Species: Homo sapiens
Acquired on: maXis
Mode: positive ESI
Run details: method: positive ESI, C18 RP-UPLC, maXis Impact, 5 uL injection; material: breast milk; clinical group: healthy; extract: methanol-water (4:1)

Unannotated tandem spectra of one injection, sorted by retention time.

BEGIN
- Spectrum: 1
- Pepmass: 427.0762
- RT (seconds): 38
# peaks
158.994 9
182.034 11
189.007 9
201.005 26
213.008 8
219.018 9
261.029 75
279.039 100
281.040 9
365.103 14
END

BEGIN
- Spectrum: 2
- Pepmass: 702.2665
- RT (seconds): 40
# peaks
145.048 11
163.059 35
272.068 12
281.074 5
325.113 15
353.092 16
357.208 7
362.097 100
363.095 8
365.102 21
END

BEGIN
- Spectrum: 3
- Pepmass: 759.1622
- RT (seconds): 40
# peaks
261.026 21
279.041 40
321.048 67
417.053 37
419.050 14
435.058 50
483.102 100
484.101 31
603.140 48
604.143 18
END

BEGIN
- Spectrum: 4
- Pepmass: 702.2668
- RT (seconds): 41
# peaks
127.040 6
145.052 6
163.061 26
272.067 11
325.109 11
353.092 13
357.212 7
362.096 100
363.104 6
365.106 21
END

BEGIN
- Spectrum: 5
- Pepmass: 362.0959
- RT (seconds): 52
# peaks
110.032 52
127.046 57
161.030 45
191.038 91
196.013 49
205.972 54
237.026 53
243.951 57
261.023 100
279.037 78
END

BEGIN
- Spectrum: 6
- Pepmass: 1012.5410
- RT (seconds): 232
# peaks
132.075 48
169.133 48
243.109 100
372.149 80
485.233 35
522.796 35
729.410 36
735.908 42
763.409 55
987.517 35
END

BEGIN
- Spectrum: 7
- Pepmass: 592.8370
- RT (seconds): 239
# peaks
129.102 23
197.102 20
217.131 21
226.118 100
244.166 54
245.128 21
339.205 33
444.240 22
507.223 23
582.358 24
END

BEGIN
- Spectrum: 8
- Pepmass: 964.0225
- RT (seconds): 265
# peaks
197.131 34
198.123 39
226.117 100
328.169 46
339.203 57
454.266 33
507.217 33
732.340 40
906.484 33
964.020 70
END

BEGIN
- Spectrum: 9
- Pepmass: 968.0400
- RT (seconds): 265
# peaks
169.134 71
183.150 82
197.129 64
226.118 100
280.166 81
426.230 66
603.354 63
729.407 57
763.401 90
964.517 62
END

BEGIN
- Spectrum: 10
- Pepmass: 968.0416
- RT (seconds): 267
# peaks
136.074 78
169.132 60
226.118 91
230.113 58
280.164 77
396.227 60
522.797 90
608.378 67
763.405 100
834.459 68
END

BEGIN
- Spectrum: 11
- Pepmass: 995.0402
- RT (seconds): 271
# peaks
169.132 71
197.128 100
211.145 44
252.110 44
280.165 49
325.187 63
396.222 51
448.226 71
509.307 54
729.398 73
END

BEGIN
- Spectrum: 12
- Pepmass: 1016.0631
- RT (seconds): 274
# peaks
169.132 97
183.148 52
197.128 86
205.117 46
325.187 100
396.222 99
572.828 48
622.398 66
862.482 56
973.784 44
END

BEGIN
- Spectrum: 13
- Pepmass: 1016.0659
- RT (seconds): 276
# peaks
143.118 45
169.133 93
197.127 96
205.118 40
211.144 64
325.187 82
396.222 100
509.309 41
572.829 48
862.475 51
END

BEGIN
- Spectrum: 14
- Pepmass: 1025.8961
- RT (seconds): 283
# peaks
183.150 17
198.123 12
226.118 61
248.126 13
345.178 100
346.177 10
436.249 24
453.248 10
780.428 15
781.422 12
END

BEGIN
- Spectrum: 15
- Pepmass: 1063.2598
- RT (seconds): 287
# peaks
183.147 10
226.119 37
230.116 11
327.171 11
345.178 100
346.181 15
436.253 21
437.257 11
555.319 9
780.427 10
END

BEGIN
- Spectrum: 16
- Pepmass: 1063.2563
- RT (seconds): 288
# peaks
198.120 11
226.118 53
230.113 9
345.176 100
346.178 17
436.254 21
437.269 9
555.316 10
697.376 9
780.423 10
END

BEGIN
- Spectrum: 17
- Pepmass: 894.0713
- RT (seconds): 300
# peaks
183.149 42
211.143 42
212.139 25
226.119 80
305.159 19
323.166 34
436.255 26
438.237 100
439.237 20
753.452 22
END

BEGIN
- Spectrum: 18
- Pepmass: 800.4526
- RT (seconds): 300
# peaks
183.148 51
226.118 100
323.166 40
327.166 30
436.259 28
469.277 33
507.227 29
511.286 37
584.340 29
640.371 39
END

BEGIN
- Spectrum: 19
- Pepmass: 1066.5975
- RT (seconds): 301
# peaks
183.150 44
211.143 46
226.118 100
257.124 20
323.171 19
436.255 41
453.251 24
624.375 35
640.372 36
1060.632 22
END

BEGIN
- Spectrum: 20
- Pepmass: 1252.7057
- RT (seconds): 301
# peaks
198.121 11
211.146 10
226.123 24
309.153 12
323.176 22
327.163 13
436.254 37
438.235 100
439.240 19
511.294 12
END

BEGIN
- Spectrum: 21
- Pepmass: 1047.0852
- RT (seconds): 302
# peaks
183.149 60
211.145 50
226.119 100
323.172 31
327.167 24
354.177 36
356.194 23
436.253 37
452.286 24
624.369 32
END

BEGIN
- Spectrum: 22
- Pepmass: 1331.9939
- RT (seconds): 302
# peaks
226.117 85
310.216 16
323.170 29
328.156 19
345.177 100
346.180 18
436.255 36
555.318 23
780.430 52
781.420 20
END

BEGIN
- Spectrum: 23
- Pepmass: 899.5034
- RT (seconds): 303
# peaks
183.149 52
211.144 51
226.120 100
226.150 32
323.172 26
436.249 33
507.219 23
511.286 21
687.872 20
753.446 27
END

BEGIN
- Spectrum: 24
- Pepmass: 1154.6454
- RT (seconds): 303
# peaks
183.149 21
211.145 45
226.117 65
244.129 100
252.110 28
323.171 30
339.202 22
436.258 31
440.248 23
697.370 23
END

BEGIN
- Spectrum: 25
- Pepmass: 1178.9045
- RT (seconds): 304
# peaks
183.149 16
211.142 14
226.119 100
227.122 14
323.170 25
341.181 64
436.254 27
470.243 12
905.483 12
1059.618 13
END

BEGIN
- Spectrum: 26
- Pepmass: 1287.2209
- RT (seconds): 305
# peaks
183.149 52
211.143 29
226.117 100
323.170 30
436.252 50
511.289 31
598.307 28
624.367 29
640.383 26
893.992 23
END

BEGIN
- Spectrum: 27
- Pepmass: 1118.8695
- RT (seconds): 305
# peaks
183.149 30
226.118 67
248.122 16
323.171 21
345.177 100
346.184 17
436.254 36
507.223 20
697.367 20
780.419 20
END

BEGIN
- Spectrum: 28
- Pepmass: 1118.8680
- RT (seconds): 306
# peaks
183.147 25
211.143 21
226.119 100
327.167 14
339.202 17
345.173 73
346.181 14
436.252 37
507.223 17
555.316 14
END

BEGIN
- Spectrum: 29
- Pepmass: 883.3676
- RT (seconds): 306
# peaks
115.088 17
183.149 39
198.123 34
211.145 30
226.119 100
323.172 25
327.166 24
341.182 39
436.255 19
640.371 22
END

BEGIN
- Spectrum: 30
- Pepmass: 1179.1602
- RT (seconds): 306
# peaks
183.150 15
211.145 15
226.118 100
309.156 17
323.173 25
341.182 67
436.256 35
511.291 15
624.365 15
1059.624 18
END
